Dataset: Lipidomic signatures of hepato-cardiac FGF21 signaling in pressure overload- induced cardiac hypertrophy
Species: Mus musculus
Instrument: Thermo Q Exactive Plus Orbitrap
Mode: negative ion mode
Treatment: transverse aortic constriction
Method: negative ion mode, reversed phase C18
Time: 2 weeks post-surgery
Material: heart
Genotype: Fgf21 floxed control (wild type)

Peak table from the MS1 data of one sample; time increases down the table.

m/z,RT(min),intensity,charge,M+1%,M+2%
577.0320,13.30,6.8e4,-,-,-
612.5575,13.31,2.4e5,-,-,-
1152.7643,13.31,1.6e5,-,-,-
673.5743,13.31,1.4e5,-,-,-
245.0040,13.31,8.1e4,-,-,-
403.0019,13.31,6.3e4,-,-,-
910.6562,13.33,1.7e5,1,65,-
774.5816,13.33,1.5e5,-,-,-
1235.7508,13.33,1.4e5,1,70,-
567.0284,13.33,6.6e4,-,-,-
201.8582,13.34,3.1e5,-,-,-
732.5562,13.34,1.9e5,1,41,-
198.8635,13.34,1.5e5,-,-,-
851.4744,13.34,1.4e5,-,-,-
712.5661,13.34,1.1e5,1,45,-
259.9011,13.34,9.9e4,-,-,-
212.9973,13.34,8.5e4,-,-,-
243.9529,13.34,7.4e4,-,-,-
161.9124,13.34,6.9e4,-,-,-
746.5140,13.34,6.3e4,-,-,-
212.9101,13.36,2.7e5,-,-,-
802.4713,13.36,1.1e5,-,-,-
202.8564,13.36,8.4e4,-,-,-
399.0103,13.36,6.4e4,-,-,-
219.8322,13.37,7.0e4,-,-,-
219.0044,13.37,6.3e4,-,-,-
814.6428,13.38,3.2e5,1,54,-
928.6203,13.38,1.9e5,1,61,-
215.8453,13.38,1.2e5,-,-,-
708.6155,13.38,9.4e4,-,-,-
676.5892,13.39,3.1e5,-,-,-
986.6620,13.39,2.4e5,-,-,-
872.6397,13.39,2.1e5,1,58,-
640.5446,13.39,2.0e5,-,-,-
877.4904,13.39,1.9e5,-,-,-
245.0040,13.39,8.5e4,-,-,-
954.5238,13.39,8.0e4,-,-,-
187.9408,13.39,6.5e4,-,-,-
868.6446,13.41,2.9e5,1,47,-
819.6604,13.41,2.0e5,1,56,-
828.4860,13.41,1.9e5,1,66,-
718.5613,13.41,1.9e5,-,-,-
894.6612,13.41,1.6e5,1,69,-
898.6561,13.41,6.6e4,-,-,-
927.5060,13.43,3.0e5,-,-,-
796.5872,13.43,2.6e5,-,-,-
960.6705,13.43,2.4e5,1,72,-
583.5336,13.43,7.1e4,-,-,-
925.6633,13.45,3.1e5,1,47,-
874.6661,13.45,2.9e5,1,54,-
1005.6064,13.45,2.4e5,-,-,-
633.5583,13.45,1.9e5,-,-,-
990.7104,13.46,3.0e5,-,-,-
704.5611,13.46,2.7e5,1,45,-
808.5864,13.46,2.1e5,-,-,-
830.6087,13.46,1.8e5,-,-,-
904.5164,13.46,1.6e5,-,-,-
397.0311,13.46,8.0e4,-,-,-
527.0348,13.46,7.7e4,-,-,-
637.0507,13.46,6.3e4,-,-,-
816.5933,13.48,2.0e5,-,-,-
784.5876,13.48,1.3e5,-,-,-
870.6597,13.48,9.9e4,-,-,-
467.0142,13.48,8.8e4,-,-,-
173.0443,13.48,7.3e4,-,-,-
215.0918,13.48,6.3e4,-,-,-
863.6866,13.50,3.1e5,1,57,-
525.0561,13.50,8.6e4,-,-,-
541.0309,13.50,8.0e4,-,-,-
216.9923,13.50,7.0e4,-,-,-
160.9784,13.50,6.3e4,-,-,-
355.0204,13.51,1.8e5,-,-,-
233.0039,13.51,1.3e5,-,-,-
661.0314,13.51,9.6e4,-,-,-
634.5620,13.51,8.2e4,-,-,-
547.0584,13.51,7.7e4,-,-,-
679.0588,13.51,7.4e4,-,-,-
633.0372,13.51,7.3e4,-,-,-
230.9874,13.51,7.2e4,-,-,-
555.0465,13.51,6.6e4,-,-,-
621.0382,13.51,6.4e4,-,-,-
844.6436,13.52,2.4e5,-,-,-
551.0334,13.52,9.7e4,-,-,-
367.0205,13.52,7.4e4,-,-,-
527.0152,13.54,8.3e4,-,-,-
212.9971,13.54,7.3e4,-,-,-
929.5208,13.55,1.0e5,-,-,-
974.6169,13.55,8.6e4,1,69,-
183.0064,13.55,8.1e4,-,-,-
567.0083,13.55,7.9e4,-,-,-
509.0244,13.55,7.8e4,-,-,-
365.0048,13.55,7.0e4,-,-,-
539.0349,13.55,6.9e4,-,-,-
597.0554,13.55,6.4e4,-,-,-
883.6924,13.56,2.6e5,1,50,-
854.5022,13.56,1.8e5,-,-,-
903.5068,13.56,1.6e5,1,84,-
200.9972,13.56,1.3e5,-,-,-
180.9883,13.56,1.2e5,-,-,-
902.5066,13.56,1.1e5,-,-,-
1009.5694,13.56,9.0e4,-,-,-
230.9882,13.56,8.2e4,-,-,-
217.0087,13.56,8.0e4,-,-,-
445.0121,13.56,7.7e4,-,-,-
499.0208,13.56,7.5e4,-,-,-
842.6074,13.56,6.5e4,-,-,-
287.0127,13.56,6.4e4,-,-,-
816.5931,13.57,2.9e5,1,58,-
769.6231,13.57,1.8e5,1,56,-
307.0025,13.57,6.5e4,-,-,-
545.0257,13.57,6.4e4,-,-,-
822.6034,13.58,1.1e5,-,-,-
792.5920,13.58,9.2e4,-,-,-
385.0113,13.58,9.0e4,-,-,-
523.0402,13.58,7.8e4,-,-,-
208.9836,13.58,7.0e4,-,-,-
561.0371,13.60,9.3e4,-,-,-
871.6273,13.60,7.5e4,-,-,-
743.6083,13.61,2.4e5,-,-,-
874.6662,13.61,1.7e5,-,-,-
1005.6071,13.61,1.6e5,-,-,-
936.6715,13.61,1.6e5,1,57,-
369.0360,13.61,9.8e4,-,-,-
1213.7667,13.61,8.0e4,1,92,-
207.0044,13.61,7.8e4,-,-,-
269.0056,13.61,6.3e4,-,-,-
971.6535,13.62,2.5e5,-,-,-
241.0103,13.62,1.8e5,-,-,-
337.0299,13.62,1.2e5,-,-,-
926.6670,13.62,9.4e4,-,-,-
511.0399,13.62,8.3e4,-,-,-
973.6596,13.62,6.7e4,-,-,-
473.0048,13.62,6.6e4,-,-,-
592.5697,13.64,2.5e5,-,-,-
750.5570,13.64,2.4e5,-,-,-
910.6561,13.64,1.9e5,1,68,-
218.9880,13.64,1.5e5,-,-,-
273.0170,13.64,1.4e5,-,-,-
870.6243,13.64,1.3e5,-,-,-
186.9978,13.64,1.2e5,-,-,-
833.6125,13.64,1.2e5,-,-,-
162.9975,13.64,1.1e5,-,-,-
205.0086,13.64,8.6e4,-,-,-
274.9961,13.64,7.4e4,-,-,-
238.9946,13.64,7.1e4,-,-,-
255.0262,13.64,6.9e4,-,-,-
320.9983,13.64,6.7e4,-,-,-
427.0214,13.64,6.5e4,-,-,-
507.0284,13.64,6.5e4,-,-,-
581.0241,13.64,6.3e4,-,-,-
830.6094,13.66,1.6e5,-,-,-
276.9916,13.66,1.1e5,-,-,-
782.6079,13.66,1.1e5,-,-,-
399.0268,13.66,9.0e4,-,-,-
423.0081,13.66,8.8e4,-,-,-
174.9977,13.66,8.3e4,-,-,-
593.0435,13.66,7.8e4,-,-,-
693.0380,13.66,7.5e4,-,-,-
563.0160,13.66,7.5e4,-,-,-
190.9928,13.66,7.2e4,-,-,-
670.6001,13.67,2.0e5,-,-,-
872.5126,13.67,1.8e5,1,58,-
726.5818,13.67,1.3e5,1,42,-
894.6244,13.67,9.9e4,1,51,-
840.5747,13.67,8.3e4,-,-,-
629.0251,13.67,7.5e4,-,-,-
201.8581,13.69,2.4e5,-,-,-
921.5171,13.69,1.8e5,1,55,-
872.6671,13.69,1.2e5,-,-,-
198.8635,13.69,1.2e5,-,-,-
682.6001,13.69,1.1e5,-,-,-
212.9973,13.69,1.0e5,-,-,-
455.0142,13.69,9.5e4,-,-,-
353.0047,13.69,9.3e4,-,-,-
230.9881,13.69,9.2e4,-,-,-
716.5610,13.69,9.0e4,-,-,-
215.8453,13.69,8.4e4,-,-,-
224.9951,13.69,7.6e4,-,-,-
477.0183,13.69,7.4e4,-,-,-
435.0275,13.69,6.8e4,-,-,-
174.9550,13.70,2.4e5,-,-,-
818.6296,13.70,2.3e5,-,-,-
742.5769,13.70,1.5e5,1,52,-
305.0232,13.70,1.0e5,-,-,-
164.9957,13.70,7.3e4,-,-,-
240.9904,13.70,7.1e4,-,-,-
363.0095,13.70,6.5e4,-,-,-
758.5951,13.72,2.6e5,-,-,-
469.0296,13.72,1.1e5,-,-,-
289.0118,13.72,8.6e4,-,-,-
224.9980,13.72,6.6e4,-,-,-
776.5725,13.73,2.4e5,-,-,-
618.5751,13.73,1.4e5,-,-,-
686.5773,13.73,1.4e5,-,-,-
308.9982,13.73,1.1e5,-,-,-
245.0041,13.73,7.8e4,-,-,-
253.0104,13.73,7.5e4,-,-,-
264.9911,13.73,7.2e4,-,-,-
657.0380,13.73,6.7e4,-,-,-
513.0359,13.73,6.4e4,-,-,-
381.0197,13.73,6.4e4,-,-,-
656.5570,13.75,2.9e5,-,-,-
387.0266,13.75,1.3e5,-,-,-
319.0392,13.75,7.4e4,-,-,-
403.0019,13.75,7.4e4,-,-,-
415.0019,13.75,7.2e4,-,-,-
252.9905,13.75,6.5e4,-,-,-
231.0048,13.75,6.3e4,-,-,-
807.6119,13.76,2.1e5,-,-,-
792.5924,13.76,1.2e5,1,49,-
192.9885,13.76,1.1e5,-,-,-
259.9010,13.76,8.6e4,-,-,-
243.9529,13.76,8.2e4,-,-,-
397.0113,13.76,6.4e4,-,-,-
212.9101,13.77,2.8e5,-,-,-
1004.7273,13.77,1.5e5,-,-,-
948.6719,13.77,8.7e4,1,79,-
907.6948,13.78,2.3e5,1,61,-
465.0180,13.78,1.1e5,-,-,-
627.0290,13.78,6.4e4,-,-,-
854.6733,13.79,8.4e4,-,-,-
626.5485,13.80,7.6e4,-,-,-
785.6589,13.82,2.8e5,1,46,-
451.0028,13.82,7.3e4,-,-,-
917.6068,13.82,6.9e4,-,-,-
367.0042,13.82,6.7e4,-,-,-
173.0808,13.82,6.7e4,-,-,-
946.6913,13.82,6.6e4,-,-,-
993.6076,13.83,3.0e5,-,-,-
785.6445,13.83,2.8e5,1,57,-
824.6198,13.83,2.5e5,1,51,-
848.6391,13.83,1.1e5,1,73,-
204.9886,13.83,8.1e4,-,-,-
649.5147,13.83,7.1e4,-,-,-
634.5620,13.83,6.5e4,-,-,-
677.5455,13.84,8.5e4,-,-,-
257.0052,13.84,7.7e4,-,-,-
591.0281,13.84,6.4e4,-,-,-
874.6556,13.85,1.8e5,1,61,-
640.5893,13.86,2.9e5,1,31,-
766.5665,13.86,2.3e5,-,-,-
695.5044,13.86,2.0e5,1,47,-
160.8915,13.86,8.3e4,-,-,-
654.5804,13.88,9.8e4,1,42,-
218.9879,13.89,1.1e5,-,-,-
1180.7958,13.90,2.9e5,1,62,24
206.9719,13.90,1.1e5,-,-,-
277.0109,13.90,6.8e4,-,-,-
757.6237,13.91,1.1e5,-,-,-
727.6217,13.91,9.9e4,-,-,-
212.9972,13.91,8.1e4,-,-,-
830.6740,13.91,7.1e4,-,-,-
833.6685,13.91,6.5e4,-,-,-
792.5828,13.94,3.2e5,1,57,-
215.8453,13.95,1.5e5,-,-,-
245.8947,13.95,1.1e5,-,-,-
190.8583,13.95,9.6e4,-,-,-
760.5871,13.95,7.7e4,-,-,-
642.5608,13.96,2.8e5,1,48,-
846.6605,13.96,1.9e5,1,63,-
786.6031,13.96,1.9e5,1,52,-
720.5773,13.96,1.5e5,1,41,-
541.0310,13.96,7.7e4,-,-,-
808.6244,13.98,2.3e5,1,53,-
259.9011,13.98,1.6e5,-,-,-
243.9529,13.98,1.6e5,-,-,-
1055.7343,13.98,1.1e5,1,61,-
332.9985,13.98,7.6e4,-,-,-
161.9124,13.98,7.5e4,-,-,-
340.9408,13.98,7.0e4,-,-,-
812.6189,13.98,6.4e4,-,-,-
859.6641,13.99,1.9e5,-,-,-
244.8971,13.99,1.6e5,-,-,-
401.8813,13.99,1.3e5,-,-,-
217.8776,13.99,1.2e5,-,-,-
701.6064,13.99,1.2e5,-,-,-
277.8749,13.99,8.3e4,-,-,-
825.6235,13.99,7.0e4,-,-,-
220.8868,14.00,3.1e5,-,-,-
988.6779,14.00,2.0e5,1,84,-
199.8503,14.00,1.6e5,-,-,-
218.9880,14.00,1.3e5,-,-,-
783.6117,14.00,1.1e5,-,-,-
832.6252,14.02,2.4e5,1,60,-
893.6683,14.02,1.7e5,-,-,-
818.5987,14.02,1.5e5,-,-,-
219.8323,14.02,1.0e5,-,-,-
243.8992,14.05,3.1e5,-,-,-
198.8636,14.05,2.7e5,-,-,-
1018.7428,14.05,2.7e5,1,58,-
962.6874,14.05,2.4e5,1,62,31
900.6715,14.05,2.3e5,1,52,-
790.5882,14.05,1.4e5,-,-,-
202.8564,14.05,1.4e5,-,-,-
670.5726,14.05,1.4e5,-,-,-
256.9064,14.05,1.1e5,-,-,-
268.9858,14.05,8.7e4,-,-,-
691.5679,14.05,8.1e4,-,-,-
212.9973,14.05,7.6e4,-,-,-
746.5929,14.06,2.8e5,1,51,-
848.6961,14.06,2.4e5,1,27,-
557.0255,14.06,6.7e4,-,-,-
349.0137,14.06,6.5e4,-,-,-
381.0001,14.06,6.5e4,-,-,-
201.9400,14.07,1.8e5,-,-,-
732.5931,14.07,1.2e5,-,-,-
204.9396,14.08,2.7e5,-,-,-
230.9883,14.10,8.3e4,-,-,-
245.0042,14.10,7.4e4,-,-,-
1100.7699,14.11,1.8e5,1,79,-
159.8927,14.11,7.2e4,-,-,-
221.0242,14.11,6.5e4,-,-,-
1007.6232,14.12,3.3e5,-,-,-
799.6614,14.12,3.1e5,1,45,-
799.6724,14.12,2.7e5,1,63,-
1000.7386,14.12,1.3e5,1,74,-
677.5459,14.12,8.4e4,-,-,-
537.0178,14.12,7.9e4,-,-,-
221.0037,14.12,7.6e4,-,-,-
862.6552,14.13,3.0e5,1,54,-
812.6193,14.13,1.3e5,1,75,-
419.0329,14.13,1.1e5,-,-,-
505.0116,14.13,8.3e4,-,-,-
581.0243,14.13,7.0e4,-,-,-
481.3327,14.13,6.4e4,-,-,-
634.5618,14.13,6.3e4,-,-,-
808.6240,14.15,2.5e5,1,49,-
417.0172,14.15,9.4e4,-,-,-
565.0489,14.15,8.4e4,-,-,-
367.0204,14.15,6.6e4,-,-,-
782.6069,14.16,2.2e5,1,56,-
497.0244,14.16,9.7e4,-,-,-
198.9409,14.17,1.6e5,-,-,-
781.6152,14.17,1.2e5,-,-,-
212.9972,14.17,8.0e4,-,-,-
1027.7573,14.17,6.6e4,-,-,-
844.5813,14.17,6.4e4,-,-,-
220.8868,14.20,2.5e5,-,-,-
222.8838,14.20,1.7e5,-,-,-
771.6396,14.21,1.4e5,1,64,-
200.9392,14.21,1.1e5,-,-,-
483.0455,14.21,6.9e4,-,-,-
760.6082,14.22,3.3e5,1,49,-
872.6398,14.22,2.6e5,1,52,-
804.6037,14.22,1.5e5,-,-,-
218.9880,14.22,1.4e5,-,-,-
1033.7498,14.22,1.0e5,1,66,-
300.9920,14.22,8.7e4,-,-,-
212.9972,14.22,7.9e4,-,-,-
245.0040,14.22,6.4e4,-,-,-
812.6079,14.23,2.0e5,1,40,-
226.9944,14.23,1.4e5,-,-,-
194.9878,14.23,1.2e5,-,-,-
1076.7699,14.23,8.9e4,-,-,-
303.0076,14.23,6.8e4,-,-,-
160.9726,14.25,2.2e5,-,-,-
938.6870,14.25,1.7e5,1,63,-
784.6231,14.25,1.5e5,1,54,-
185.0021,14.25,7.6e4,-,-,-
403.0214,14.25,7.1e4,-,-,-
182.9864,14.25,6.9e4,-,-,-
495.0287,14.25,6.5e4,-,-,-
156.9798,14.27,3.2e5,-,-,-
720.5250,14.27,3.0e5,-,-,-
778.5883,14.27,2.0e5,1,65,-
620.6013,14.27,1.9e5,-,-,-
259.0011,14.27,1.7e5,-,-,-
391.0020,14.27,1.0e5,-,-,-
223.0194,14.27,8.3e4,-,-,-
483.0090,14.27,7.8e4,-,-,-
257.0053,14.27,7.7e4,-,-,-
873.6793,14.28,3.3e5,1,65,-
846.6599,14.28,2.5e5,1,56,-
1052.7706,14.28,1.1e5,1,81,-
654.6055,14.28,9.7e4,-,-,-
244.9853,14.28,8.2e4,-,-,-
154.9913,14.28,8.1e4,-,-,-
657.0566,14.28,6.8e4,-,-,-
389.0059,14.28,6.6e4,-,-,-
1057.7495,14.30,3.0e5,1,77,29
218.9881,14.30,1.3e5,-,-,-
718.6366,14.31,1.2e5,-,-,-
876.6505,14.32,1.5e5,1,69,-
760.6082,14.34,2.5e5,1,53,-
684.5881,14.34,1.4e5,-,-,-
804.6039,14.34,1.3e5,-,-,-
714.6088,14.34,1.2e5,-,-,-
857.6765,14.35,1.1e5,-,-,-
212.9973,14.35,8.6e4,-,-,-
459.0279,14.35,7.0e4,-,-,-
862.7124,14.36,2.7e5,1,31,-
984.7445,14.36,8.9e4,1,45,-
203.9402,14.39,1.2e5,-,-,-
202.9388,14.40,1.9e5,-,-,-
876.6708,14.41,9.2e4,-,-,-
808.6155,14.43,1.2e5,1,69,-
987.6857,14.43,6.6e4,1,65,-
212.9971,14.44,7.5e4,-,-,-
668.6213,14.47,3.1e5,1,52,-
782.5985,14.47,1.1e5,-,-,-
